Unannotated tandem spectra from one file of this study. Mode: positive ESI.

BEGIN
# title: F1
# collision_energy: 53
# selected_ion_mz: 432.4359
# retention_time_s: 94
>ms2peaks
98.9776	17
116.9884	25
134.9989	33
136.9963	13
144.9833	26
162.9940	38
172.9783	14
190.9887	22
200.9732	57
201.9745	22
202.9711	25
216.9504	26
218.9836	100
219.9846	36
220.9820	37
223.9893	17
242.0007	28
314.9538	30
315.9543	16
316.9525	23
332.9662	13
334.9631	12
410.9237	28
411.9240	17
412.9224	19
413.9238	35
414.9230	28
428.9404	13
END

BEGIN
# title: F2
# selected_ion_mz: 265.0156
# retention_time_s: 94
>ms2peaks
94.0450	9
100.0243	4
110.0086	100
111.0095	12
112.0062	13
123.0403	3
125.9862	23
128.0193	50
129.0200	6
130.0168	7
151.0352	59
152.0356	6
153.0328	8
156.0142	6
167.0127	4
198.9400	3
200.9731	5
216.9505	6
218.9835	8
223.9891	26
224.9899	7
225.9865	7
239.9666	14
241.9996	49
243.0007	13
243.9970	13
257.9772	4
265.0156	17
END

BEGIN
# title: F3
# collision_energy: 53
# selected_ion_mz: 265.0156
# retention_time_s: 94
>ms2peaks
68.9822	3
86.9926	2
98.9777	11
116.9883	15
126.9727	5
134.9989	11
144.9832	12
162.9938	17
182.9629	5
190.9888	4
200.9731	50
201.9743	4
218.9836	100
219.9848	8
223.9890	13
241.9997	29
243.0011	2
END

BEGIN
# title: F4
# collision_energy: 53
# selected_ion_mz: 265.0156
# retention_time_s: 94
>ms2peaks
68.9822	4
80.9672	3
82.9829	3
86.9927	3
98.9777	18
108.9619	2
116.9883	15
126.9726	11
134.9988	6
144.9833	14
162.9939	10
182.9626	6
190.9889	4
200.9731	50
201.9743	4
218.9837	100
219.9848	7
223.9892	16
241.9997	36
243.0008	3
END

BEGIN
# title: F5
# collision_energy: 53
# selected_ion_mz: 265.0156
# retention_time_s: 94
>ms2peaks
86.9927	3
98.9777	7
105.0033	2
116.9883	13
126.9727	3
134.9989	26
144.9832	12
153.0096	4
162.9938	25
182.9628	4
190.9888	4
200.9730	47
201.9741	4
218.9836	100
219.9845	7
223.9891	16
241.9997	34
243.0007	3
259.0146	4
END

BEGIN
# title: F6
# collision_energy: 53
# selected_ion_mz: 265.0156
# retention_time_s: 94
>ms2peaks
68.9822	4
82.9829	2
86.9927	3
98.9777	16
116.9883	17
126.9726	9
134.9988	9
144.9832	14
162.9938	15
172.9782	2
182.9623	5
190.9886	4
200.9730	50
201.9742	3
218.9835	100
219.9847	8
223.9892	15
241.9996	33
243.0013	3
END

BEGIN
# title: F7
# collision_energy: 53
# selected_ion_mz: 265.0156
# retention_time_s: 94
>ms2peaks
68.9822	5
80.9672	3
82.9828	5
86.9926	2
98.9777	20
108.9619	4
116.9882	12
126.9727	12
134.9989	4
144.9832	12
162.9937	8
172.9781	2
182.9623	6
190.9892	2
200.9730	53
201.9740	4
218.9835	100
219.9846	8
223.9891	19
241.9996	43
243.0012	3
END

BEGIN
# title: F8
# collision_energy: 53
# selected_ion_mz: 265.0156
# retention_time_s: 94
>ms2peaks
86.9927	3
98.9777	6
116.9883	11
126.9726	3
134.9988	23
144.9832	12
153.0095	4
162.9937	25
182.9626	3
190.9885	4
200.9730	43
201.9741	4
218.9835	100
219.9846	7
223.9890	16
241.9996	33
243.0015	3
259.0150	4
END

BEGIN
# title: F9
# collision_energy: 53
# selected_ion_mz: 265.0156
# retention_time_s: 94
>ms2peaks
68.9822	3
86.9927	4
98.9777	15
116.9882	23
126.9727	7
134.9988	15
144.9832	17
162.9937	24
182.9626	5
190.9885	4
200.9730	46
201.9746	3
218.9835	100
219.9846	8
223.9890	16
241.9995	36
243.0005	3
END

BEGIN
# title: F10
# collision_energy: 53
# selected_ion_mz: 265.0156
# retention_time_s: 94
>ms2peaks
68.9822	4
80.9672	3
82.9828	5
98.9777	19
108.9621	4
116.9883	12
126.9727	11
134.9988	4
144.9832	13
162.9938	9
172.9782	2
182.9628	5
190.9891	3
200.9730	50
201.9737	4
218.9836	100
219.9846	8
223.9890	13
241.9996	31
END

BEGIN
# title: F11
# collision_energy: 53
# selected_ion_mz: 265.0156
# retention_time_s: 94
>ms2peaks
86.9927	3
98.9777	7
116.9882	12
126.9726	4
134.9988	24
144.9831	11
153.0093	4
162.9937	25
182.9625	3
190.9886	4
200.9729	48
201.9740	4
218.9834	100
219.9845	9
223.9889	17
241.9995	34
243.0010	3
259.0147	4
END

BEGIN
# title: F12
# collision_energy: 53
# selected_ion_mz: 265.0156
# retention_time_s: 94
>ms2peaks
68.9822	2
86.9928	2
98.9777	12
116.9883	14
126.9728	6
134.9988	10
144.9832	12
162.9938	15
182.9626	5
190.9887	3
200.9730	54
201.9742	4
218.9836	100
219.9848	8
223.9891	15
241.9996	30
243.0011	2
END
